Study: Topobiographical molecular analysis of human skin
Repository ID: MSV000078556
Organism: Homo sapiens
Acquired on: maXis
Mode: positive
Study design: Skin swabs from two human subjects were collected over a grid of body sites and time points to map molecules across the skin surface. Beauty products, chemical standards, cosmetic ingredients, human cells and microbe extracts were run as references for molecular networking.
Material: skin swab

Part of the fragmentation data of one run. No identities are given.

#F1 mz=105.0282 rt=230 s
75.612   7, 105.032   100

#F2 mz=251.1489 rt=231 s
93.067   53, 160.991   53, 161.127   61, 187.072   53, 195.103   50
209.114   50, 216.132   58, 222.103   84, 233.147   50, 234.148   100
249.144   79

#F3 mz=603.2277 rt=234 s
261.107   17, 262.110   6, 365.134   100, 365.192   4, 366.139   17
521.268   4, 585.541   4

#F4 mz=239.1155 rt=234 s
105.032   51, 106.037   5, 163.074   100, 164.076   13

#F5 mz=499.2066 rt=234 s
105.068   4, 161.992   4, 211.114   5, 217.068   5, 259.089   14
260.092   4, 261.108   100, 262.111   22, 263.118   5, 265.139   4
337.098   5, 338.135   4, 415.717   4, 443.314   5, 449.280   4
467.227   4, 475.680   4, 483.244   4

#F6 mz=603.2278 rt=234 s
99.039   6, 134.067   5, 144.053   5, 177.130   5, 217.101   5
261.108   20, 262.112   7, 353.209   5, 365.134   100, 366.139   23
367.123   8, 387.145   10, 407.150   5, 436.087   5, 483.189   5
504.171   6, 539.246   5, 573.190   5

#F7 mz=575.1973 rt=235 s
107.050   6, 167.065   6, 185.114   9, 219.174   5, 261.108   26
301.003   5, 335.176   8, 337.102   100, 338.103   15, 360.113   5
365.136   23, 366.137   6, 406.185   5, 451.259   5, 507.300   5
539.359   5, 560.311   7, 561.220   5

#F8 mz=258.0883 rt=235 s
105.031   11, 106.035   9, 107.085   11, 122.034   12, 139.076   11
163.073   100, 164.080   30, 199.018   10, 205.176   10, 213.167   10
215.198   10, 220.140   14, 229.088   11, 238.158   11, 239.125   36
240.129   11, 240.231   11, 256.264   10

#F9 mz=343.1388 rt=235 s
105.032   17, 163.074   100, 164.076   11

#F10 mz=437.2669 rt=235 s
105.033   25, 112.969   27, 115.075   24, 116.985   24, 123.040   28
149.074   25, 266.011   26, 275.128   25, 288.093   24, 320.082   25
348.709   28, 351.261   24, 370.127   24, 377.197   25, 378.149   26
416.127   25, 435.230   100, 435.265   55

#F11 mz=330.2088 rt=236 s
105.031   19, 131.085   6, 149.058   100, 150.062   9, 150.095   5
151.098   5, 159.052   7, 168.008   6, 168.054   5, 184.131   6
193.064   6, 209.116   8, 275.201   6, 278.121   5, 295.190   8
296.201   6, 310.196   5, 323.970   5

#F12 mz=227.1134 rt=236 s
109.100   20, 120.094   20, 125.095   26, 126.031   26, 127.076   21
130.998   20, 149.059   100, 149.091   22, 155.100   27, 163.110   21
172.099   26, 175.041   24, 183.139   28, 184.069   23, 186.980   21
205.966   21, 210.150   21, 215.023   34

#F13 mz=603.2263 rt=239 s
261.108   21, 262.113   4, 365.134   100, 366.136   22, 367.140   6
483.167   4

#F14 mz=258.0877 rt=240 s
105.032   51, 106.036   7, 163.074   100, 164.077   14, 239.126   46
240.130   12

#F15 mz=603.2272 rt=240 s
261.108   16, 262.109   5, 365.134   100, 366.138   25, 367.134   5

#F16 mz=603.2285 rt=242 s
261.107   15, 365.133   100, 366.136   29, 367.141   10, 368.149   4

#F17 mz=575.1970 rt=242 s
261.107   41, 262.112   7, 323.180   5, 337.103   100, 338.104   17
339.107   6, 358.077   8, 454.127   5

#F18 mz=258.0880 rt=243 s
105.032   34, 106.035   4, 117.090   11, 160.988   5, 163.074   100
164.077   15, 178.999   6, 197.009   7, 197.080   5, 215.020   4
239.126   58, 240.129   12

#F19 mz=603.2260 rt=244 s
261.108   43, 261.153   7, 262.116   11, 365.135   100, 366.137   28
367.201   7

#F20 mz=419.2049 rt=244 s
111.079   5, 125.094   6, 157.084   6, 175.098   5, 189.111   5
213.110   29, 214.115   7, 227.125   53, 228.130   8, 231.121   24
232.128   6, 245.136   22, 383.204   25, 384.207   12, 401.215   100
402.218   24, 403.229   7, 417.179   5

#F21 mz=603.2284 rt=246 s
193.085   5, 261.107   28, 365.133   100, 366.136   31, 490.810   4

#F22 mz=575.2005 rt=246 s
139.079   4, 159.107   4, 261.107   50, 262.110   12, 263.123   4
265.075   4, 335.176   5, 337.103   100, 338.107   13, 339.106   5
345.125   5, 358.077   5, 365.139   13, 366.136   6, 367.171   5
375.252   4, 386.146   5, 506.343   5

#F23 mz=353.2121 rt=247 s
93.064   26, 119.083   46, 132.974   28, 167.102   28, 181.063   24
193.138   28, 195.099   26, 197.121   27, 209.119   25, 228.117   31
245.155   26, 249.137   33, 255.148   28, 260.168   27, 294.165   29
317.211   26, 351.173   53, 351.213   100

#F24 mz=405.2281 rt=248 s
125.094   5, 171.101   5, 189.109   10, 217.141   21, 227.125   16
245.136   26, 369.226   20, 370.226   4, 387.235   100, 388.237   26
389.241   4

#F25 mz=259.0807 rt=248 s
89.079   12, 91.047   11, 103.068   12, 105.035   23, 117.087   14
139.081   11, 145.059   12, 149.093   11, 161.062   12, 163.074   11
164.079   24, 167.141   11, 187.170   13, 199.166   100, 200.181   13
215.011   11, 239.083   12, 257.244   19

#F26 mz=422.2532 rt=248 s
139.107   8, 171.134   15, 217.142   23, 227.124   10, 230.115   9
230.139   8, 245.139   23, 261.104   33, 282.084   9, 306.147   9
321.107   8, 369.222   25, 387.235   100, 388.237   19, 405.701   8
419.240   8, 420.237   13, 420.331   9

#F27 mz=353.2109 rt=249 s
95.088   39, 113.107   41, 117.067   35, 121.061   38, 123.115   33
133.111   32, 140.063   32, 160.024   30, 175.991   32, 189.131   30
203.083   42, 209.062   45, 212.085   33, 224.045   38, 310.077   38
320.202   33, 338.373   32, 351.214   100

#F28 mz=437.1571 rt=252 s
121.064   25, 122.080   21, 178.052   22, 201.112   44, 203.103   21
235.127   30, 274.183   20, 297.149   22, 303.160   21, 309.154   25
317.132   44, 377.154   71, 378.156   38, 401.215   42, 402.215   26
403.214   24, 435.232   41, 435.271   100

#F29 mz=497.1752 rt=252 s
109.063   8, 145.062   8, 147.049   8, 213.043   8, 229.000   9
235.128   8, 241.100   9, 259.093   23, 261.106   100, 262.110   8
270.973   8, 326.139   9, 337.103   35, 380.174   11, 383.099   9
420.657   8, 463.304   9, 494.283   10

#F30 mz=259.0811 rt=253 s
98.972   46, 103.078   52, 105.033   66, 107.085   50, 120.991   48
129.053   48, 135.077   56, 139.072   78, 151.071   52, 163.073   74
175.973   46, 197.079   54, 207.137   100, 210.046   54, 216.085   50
236.098   48, 250.057   48, 257.247   86

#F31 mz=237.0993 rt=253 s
97.063   8, 105.032   52, 115.073   38, 117.003   9, 125.092   13
139.074   7, 159.072   8, 160.077   8, 163.073   100, 164.079   7
177.096   9, 179.099   7, 192.068   8, 207.052   8, 209.045   8
209.111   8, 227.061   9, 235.143   8

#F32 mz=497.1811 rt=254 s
259.092   100, 260.098   12, 261.106   54, 262.112   8, 309.195   4
400.711   4, 443.308   4, 463.243   5, 494.325   4, 494.760   4
495.239   6, 495.302   5

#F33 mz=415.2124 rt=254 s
123.119   10, 125.095   22, 137.095   10, 143.105   16, 159.115   11
171.099   72, 177.085   14, 189.110   100, 206.797   14, 227.126   84
228.127   12, 259.091   21, 261.103   32, 267.085   10, 340.377   11
377.234   18, 397.219   43, 398.224   21

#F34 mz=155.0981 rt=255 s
95.047   5, 95.085   9, 99.041   6, 107.082   7, 109.100   100
110.102   17, 111.111   7, 113.056   5, 137.095   49, 138.098   6

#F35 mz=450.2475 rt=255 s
119.085   9, 125.095   11, 155.061   10, 163.075   9, 165.055   11
171.100   10, 183.002   10, 221.146   10, 227.126   31, 245.137   100
246.139   18, 313.049   12, 354.177   9, 397.216   21, 415.234   52
416.230   18, 422.143   12, 450.244   12

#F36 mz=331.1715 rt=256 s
87.003   5, 105.031   30, 106.037   9, 118.085   6, 125.095   6
149.058   100, 150.060   11, 173.126   5, 177.085   31, 179.003   6
193.089   6, 210.014   6, 214.056   5, 226.213   16, 277.170   5
282.127   6, 285.047   8, 297.118   7

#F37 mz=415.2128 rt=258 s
97.103   9, 119.083   7, 125.094   32, 126.103   6, 145.098   6
153.089   12, 171.100   63, 172.100   7, 189.110   34, 190.115   7
227.124   100, 228.127   15, 261.108   16, 273.117   8, 395.199   7
397.220   29, 398.229   7, 413.254   10

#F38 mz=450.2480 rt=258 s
105.070   7, 107.084   6, 125.094   14, 227.056   7, 227.125   70
228.131   15, 245.136   53, 246.142   8, 262.116   6, 263.075   5
302.129   6, 309.160   6, 397.219   49, 398.227   4, 415.230   100
416.231   13, 417.230   6, 448.245   6

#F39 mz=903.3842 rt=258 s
121.100   8, 131.083   15, 132.108   8, 181.087   8, 209.048   11
227.053   11, 241.073   15, 245.068   21, 263.077   11, 283.083   16
301.095   20, 302.096   8, 319.105   10, 451.217   8, 471.187   100
472.188   10, 477.213   9, 831.408   9

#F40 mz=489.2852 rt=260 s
163.109   16, 181.132   10, 183.067   18, 201.078   35, 219.090   12
227.122   20, 237.100   28, 245.136   15, 267.154   14, 284.185   11
327.183   28, 345.192   13, 361.150   15, 363.203   100, 364.201   24
453.251   26, 455.306   11, 471.257   29

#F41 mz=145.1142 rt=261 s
97.062   13, 103.074   100, 107.085   14, 110.975   14, 113.988   14
115.074   35, 117.091   61, 118.093   27, 125.095   16, 127.111   15
129.064   14

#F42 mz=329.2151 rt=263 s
105.031   18, 107.084   18, 139.108   17, 141.088   10, 146.103   12
149.058   100, 155.109   12, 167.105   13, 173.113   16, 174.127   10
197.045   10, 207.097   10, 211.094   14, 261.109   15, 275.193   13
293.208   27, 294.216   10, 327.083   22

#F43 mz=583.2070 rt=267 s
151.076   69, 157.085   62, 160.994   57, 178.116   57, 227.130   64
238.075   64, 239.132   62, 261.106   69, 262.112   79, 267.156   91
361.231   81, 377.250   71, 383.223   60, 464.729   67, 523.214   100
581.300   88, 581.333   98, 581.364   86

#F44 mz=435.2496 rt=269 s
105.031   54, 117.003   61, 122.082   54, 135.080   56, 151.081   66
176.113   56, 192.112   56, 227.058   54, 233.180   51, 265.169   54
283.096   88, 295.209   68, 340.201   54, 358.113   61, 397.299   71
402.204   59, 421.371   59, 433.251   100

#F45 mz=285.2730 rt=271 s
93.069   12, 103.074   9, 123.119   9, 124.121   10, 155.117   12
187.165   8, 209.162   10, 223.127   7, 223.168   9, 225.133   9
226.079   9, 237.193   8, 240.230   100, 241.232   33, 247.111   9
249.143   8, 253.069   8, 283.138   16

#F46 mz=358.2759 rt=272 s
105.033   32, 106.039   6, 109.100   5, 124.081   6, 142.160   6
155.083   5, 163.074   100, 164.077   17, 169.123   5, 175.083   5
194.057   6, 204.098   5, 215.072   5, 292.143   6, 298.270   7
299.271   5, 299.305   5, 341.206   5

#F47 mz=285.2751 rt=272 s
240.230   100, 241.233   20

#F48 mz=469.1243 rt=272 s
97.062   45, 103.054   41, 133.113   43, 139.008   51, 149.052   45
149.132   41, 157.097   74, 193.086   47, 233.073   66, 241.079   47
279.160   43, 294.172   43, 309.181   43, 337.270   43, 353.227   49
431.258   51, 454.941   53, 467.259   100

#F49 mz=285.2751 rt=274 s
103.056   5, 105.066   6, 106.085   15, 112.988   6, 113.060   16
125.099   6, 135.112   6, 169.121   7, 170.001   5, 180.071   5
209.142   6, 240.229   100, 241.232   22, 249.291   6, 263.078   9
265.178   5, 277.130   6, 283.153   7

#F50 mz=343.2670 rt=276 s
105.032   12, 163.073   39, 164.077   4, 240.230   100, 241.234   24

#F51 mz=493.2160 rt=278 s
111.042   11, 125.095   26, 126.100   9, 133.100   9, 183.093   8
201.113   17, 233.189   8, 251.165   8, 255.157   9, 261.129   9
273.168   100, 274.171   29, 401.214   49, 402.217   29, 453.191   9
473.274   32, 474.272   22, 491.215   11

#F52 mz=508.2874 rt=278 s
101.058   22, 107.082   11, 111.041   35, 112.047   15, 129.050   12
201.112   29, 208.117   11, 273.168   100, 274.171   32, 275.176   16
297.245   10, 401.213   98, 402.219   58, 473.272   78, 474.276   15
475.272   13, 491.280   16, 505.319   11

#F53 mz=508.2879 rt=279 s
101.058   15, 111.041   33, 129.049   10, 201.109   19, 207.099   10
216.128   12, 273.168   100, 274.172   27, 328.149   9, 401.214   100
402.223   23, 403.220   16, 471.291   10, 473.274   79, 474.270   31
483.998   12, 491.291   23, 505.307   12

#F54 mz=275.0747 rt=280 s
124.081   52, 135.080   46, 159.069   48, 161.084   63, 163.074   80
168.070   54, 186.092   43, 193.075   41, 198.068   46, 211.984   61
215.011   41, 217.083   61, 222.936   41, 230.154   48, 230.184   43
233.079   100, 267.059   50, 273.107   48

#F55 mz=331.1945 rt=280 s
105.032   35, 122.922   9, 123.082   6, 125.094   13, 143.104   9
149.058   100, 150.061   16, 171.103   35, 172.104   8, 176.992   6
178.986   9, 203.094   6, 233.201   6, 277.213   18, 279.199   15
279.232   8, 295.192   6, 313.194   8

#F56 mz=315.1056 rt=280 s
105.030   30, 105.070   6, 106.036   10, 107.087   7, 149.058   100
150.062   9, 165.093   6, 171.102   7, 175.114   6, 175.944   6
177.093   6, 191.110   6, 192.090   7, 248.902   6, 279.192   26
280.199   9, 294.229   7, 313.157   6

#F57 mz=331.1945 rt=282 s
105.032   34, 120.911   6, 132.101   5, 144.094   5, 149.058   100
149.131   5, 150.062   10, 167.139   5, 171.102   8, 183.142   6
189.111   8, 196.997   7, 235.084   6, 235.130   6, 263.075   5
277.213   7, 279.193   7, 310.087   5

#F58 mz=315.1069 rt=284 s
105.032   37, 121.067   8, 121.098   11, 149.058   100, 150.064   17
151.061   7, 163.104   7, 177.088   22, 181.079   7, 195.094   7
195.133   7, 231.220   7, 233.080   7, 250.054   7, 256.136   7
257.028   8, 279.189   13, 313.164   16

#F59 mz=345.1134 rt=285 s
105.032   26, 107.048   6, 130.001   5, 163.074   100, 164.078   19
177.090   5, 191.104   6, 215.145   5, 227.085   6, 240.228   20
263.020   5, 263.094   5, 275.143   5, 284.128   6, 287.159   6
305.167   5, 308.186   8, 316.998   5

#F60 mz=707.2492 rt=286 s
135.084   7, 179.000   6, 192.106   6, 211.148   7, 313.070   7
319.132   6, 363.214   6, 364.241   6, 365.132   100, 366.135   33
367.139   6, 408.051   7, 445.466   6, 505.202   6, 513.309   6
542.825   7, 677.599   7, 705.379   8
